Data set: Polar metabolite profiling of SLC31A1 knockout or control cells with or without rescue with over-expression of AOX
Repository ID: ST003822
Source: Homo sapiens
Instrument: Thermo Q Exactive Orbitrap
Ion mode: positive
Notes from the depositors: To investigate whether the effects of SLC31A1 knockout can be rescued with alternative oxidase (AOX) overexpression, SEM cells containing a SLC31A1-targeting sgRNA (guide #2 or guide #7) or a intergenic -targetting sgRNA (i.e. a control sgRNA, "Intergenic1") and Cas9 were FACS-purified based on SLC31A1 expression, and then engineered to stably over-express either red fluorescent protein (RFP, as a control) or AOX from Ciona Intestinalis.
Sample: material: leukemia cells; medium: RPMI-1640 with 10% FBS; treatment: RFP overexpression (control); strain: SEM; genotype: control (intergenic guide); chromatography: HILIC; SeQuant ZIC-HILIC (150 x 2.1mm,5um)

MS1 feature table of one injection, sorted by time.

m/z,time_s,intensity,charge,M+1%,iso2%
335.006,235,3.8e4,-,-,-
309.126,235,3.3e4,-,-,-
211.169,235,2.8e4,-,-,-
141.102,235,2.7e4,-,-,-
151.087,236,2.8e5,-,-,-
133.076,236,1.6e5,-,-,-
269.077,236,9.3e4,-,-,-
285.054,236,6.2e4,-,-,-
146.045,236,5.5e4,-,-,-
156.085,236,3.7e4,-,-,-
136.087,236,3.6e4,-,-,-
152.082,236,3.3e4,-,-,-
245.194,236,3.3e4,-,-,-
199.071,236,3.2e4,-,-,-
147.055,236,3.1e4,-,-,-
308.097,236,3.1e4,-,-,-
283.092,236,2.9e4,-,-,-
164.055,238,4.3e4,-,-,-
312.116,238,3.5e4,-,-,-
72.044,238,3.0e4,-,-,-
350.985,239,3.7e4,-,-,-
90.547,239,3.4e4,-,-,-
160.097,239,3.2e4,-,-,-
299.123,239,3.1e4,-,-,-
257.088,241,1.4e5,-,-,-
414.028,241,1.0e5,-,-,-
403.304,241,3.7e4,-,-,-
126.074,241,3.5e4,-,-,-
326.253,241,3.4e4,-,-,-
445.108,242,2.4e5,1,20,-
356.108,242,5.2e4,-,-,-
492.985,242,3.7e4,-,-,-
314.106,242,2.7e4,-,-,-
791.555,244,3.7e4,-,-,-
156.102,244,3.1e4,-,-,-
158.190,245,6.5e4,-,-,-
413.782,245,6.1e4,-,-,-
283.175,245,5.1e4,-,-,-
192.138,245,4.0e4,-,-,-
365.090,245,3.4e4,-,-,-
797.618,245,3.1e4,-,-,-
744.585,245,2.8e4,-,-,-
210.043,247,9.8e4,-,-,-
384.294,247,2.6e4,-,-,-
90.218,248,4.7e4,-,-,-
377.165,248,3.2e4,-,-,-
371.314,248,3.0e4,-,-,-
167.107,248,2.9e4,-,-,-
89.995,250,1.4e5,-,-,-
286.092,250,1.3e5,-,-,-
256.969,250,5.1e4,-,-,-
185.085,250,4.4e4,-,-,-
262.201,250,4.3e4,-,-,-
834.596,250,3.4e4,-,-,-
745.553,250,3.1e4,-,-,-
403.004,251,4.7e4,-,-,-
315.051,251,4.6e4,-,-,-
347.107,251,4.1e4,-,-,-
290.095,251,3.6e4,-,-,-
199.071,251,3.3e4,-,-,-
128.034,253,4.5e4,-,-,-
204.106,253,3.5e4,-,-,-
768.581,253,3.5e4,-,-,-
414.028,254,1.1e5,-,-,-
414.234,254,5.2e4,-,-,-
904.585,254,4.4e4,-,-,-
274.092,254,4.4e4,-,-,-
306.081,254,4.2e4,-,-,-
150.055,254,3.8e4,-,-,-
227.066,254,3.4e4,-,-,-
355.063,254,3.4e4,-,-,-
194.093,254,3.3e4,-,-,-
184.108,256,1.5e5,-,-,-
218.139,256,1.1e5,-,-,-
256.082,256,3.0e4,-,-,-
160.097,256,2.7e4,-,-,-
211.169,257,3.1e4,-,-,-
246.097,259,3.8e4,-,-,-
272.076,259,3.6e4,-,-,-
239.103,259,3.5e4,-,-,-
271.045,260,5.0e4,-,-,-
536.166,260,3.8e4,-,-,-
576.003,262,7.6e4,-,-,-
413.776,262,5.6e4,-,-,-
115.087,262,4.4e4,-,-,-
240.143,262,3.8e4,-,-,-
724.522,263,4.4e4,-,-,-
212.103,264,1.7e5,-,-,-
270.103,264,3.0e4,-,-,-
158.118,266,1.2e5,-,-,-
241.155,266,1.0e5,-,-,-
199.108,266,3.7e4,-,-,-
371.314,266,3.4e4,-,-,-
766.529,266,2.6e4,-,-,-
121.069,267,2.7e4,-,-,-
233.158,267,2.7e4,-,-,-
187.181,269,1.4e5,-,-,-
229.155,269,3.5e4,-,-,-
176.071,270,5.0e4,-,-,-
228.232,270,4.4e4,-,-,-
205.071,270,3.5e4,-,-,-
797.618,270,3.1e4,-,-,-
149.064,273,1.9e5,1,20,-
262.092,273,1.4e5,-,-,-
187.108,273,1.1e5,-,-,-
770.558,273,3.4e4,-,-,-
763.591,273,3.3e4,-,-,-
482.404,273,3.1e4,-,-,-
200.103,273,3.0e4,-,-,-
203.062,273,2.7e4,-,-,-
85.028,275,2.9e4,-,-,-
245.194,275,2.8e4,-,-,-
240.087,276,5.9e4,-,-,-
319.019,276,5.1e4,-,-,-
90.547,276,3.3e4,-,-,-
331.002,276,3.0e4,-,-,-
217.107,276,2.9e4,-,-,-
90.108,278,2.8e5,-,-,-
337.030,278,1.8e5,1,21,-
379.971,278,1.3e5,-,-,-
414.229,278,1.1e5,-,-,-
940.002,278,9.0e4,-,-,-
417.996,278,8.7e4,-,-,-
90.218,278,8.4e4,-,-,-
90.106,278,7.8e4,-,-,-
90.219,278,4.7e4,-,-,-
192.138,278,4.4e4,-,-,-
176.105,278,3.9e4,-,-,-
202.091,279,8.3e4,-,-,-
128.107,279,3.1e4,-,-,-
358.123,279,3.1e4,-,-,-
294.226,279,2.7e4,-,-,-
154.097,281,6.8e4,-,-,-
199.116,281,5.1e4,-,-,-
140.079,281,4.9e4,-,-,-
200.165,281,3.5e4,-,-,-
91.054,281,3.2e4,-,-,-
545.037,282,1.1e5,-,-,-
111.081,282,1.1e5,-,-,-
810.035,282,9.4e4,-,-,-
301.102,282,9.0e4,-,-,-
380.963,282,8.1e4,-,-,-
103.500,282,8.1e4,-,-,-
152.107,282,7.0e4,-,-,-
207.113,282,6.2e4,-,-,-
158.090,282,6.0e4,-,-,-
415.972,282,4.2e4,-,-,-
311.179,282,3.5e4,-,-,-
811.053,282,3.5e4,-,-,-
178.118,282,3.2e4,-,-,-
336.023,282,3.2e4,-,-,-
572.083,282,3.2e4,-,-,-
202.493,282,3.1e4,-,-,-
80.049,282,2.7e4,-,-,-
174.107,282,2.7e4,-,-,-
142.123,282,2.6e4,-,-,-
217.140,284,1.0e5,-,-,-
413.787,284,7.3e4,-,-,-
103.054,284,4.8e4,-,-,-
190.086,284,3.9e4,-,-,-
785.581,284,3.6e4,-,-,-
131.049,284,3.3e4,-,-,-
157.170,284,3.2e4,-,-,-
154.074,284,3.1e4,-,-,-
124.076,284,2.6e4,-,-,-
128.101,285,2.9e5,-,-,-
185.083,285,3.7e4,-,-,-
121.069,285,3.2e4,-,-,-
367.019,285,2.7e4,-,-,-
124.087,287,1.9e5,-,-,-
202.107,287,1.4e5,-,-,-
118.065,287,9.4e4,-,-,-
418.007,287,7.9e4,-,-,-
176.121,287,4.7e4,-,-,-
810.073,287,3.7e4,-,-,-
815.970,287,2.8e4,-,-,-
546.030,288,4.9e4,-,-,-
103.039,288,4.6e4,-,-,-
396.978,290,7.9e4,-,-,-
273.119,290,5.1e4,-,-,-
209.154,290,2.6e4,-,-,-
227.212,291,2.8e4,-,-,-
164.082,291,2.7e4,-,-,-
295.139,293,4.0e4,-,-,-
185.101,293,3.6e4,-,-,-
413.943,293,3.0e4,-,-,-
89.995,294,1.9e5,-,-,-
413.959,294,7.2e4,-,-,-
203.075,294,6.6e4,-,-,-
184.097,294,6.6e4,-,-,-
350.985,294,4.8e4,-,-,-
169.973,294,4.1e4,-,-,-
257.090,294,3.8e4,-,-,-
144.175,294,3.2e4,-,-,-
214.032,294,3.0e4,-,-,-
136.039,294,2.7e4,-,-,-
130.159,296,3.7e5,1,11,-
414.042,296,1.1e5,-,-,-
413.775,297,6.1e4,-,-,-
336.023,298,3.6e4,-,-,-
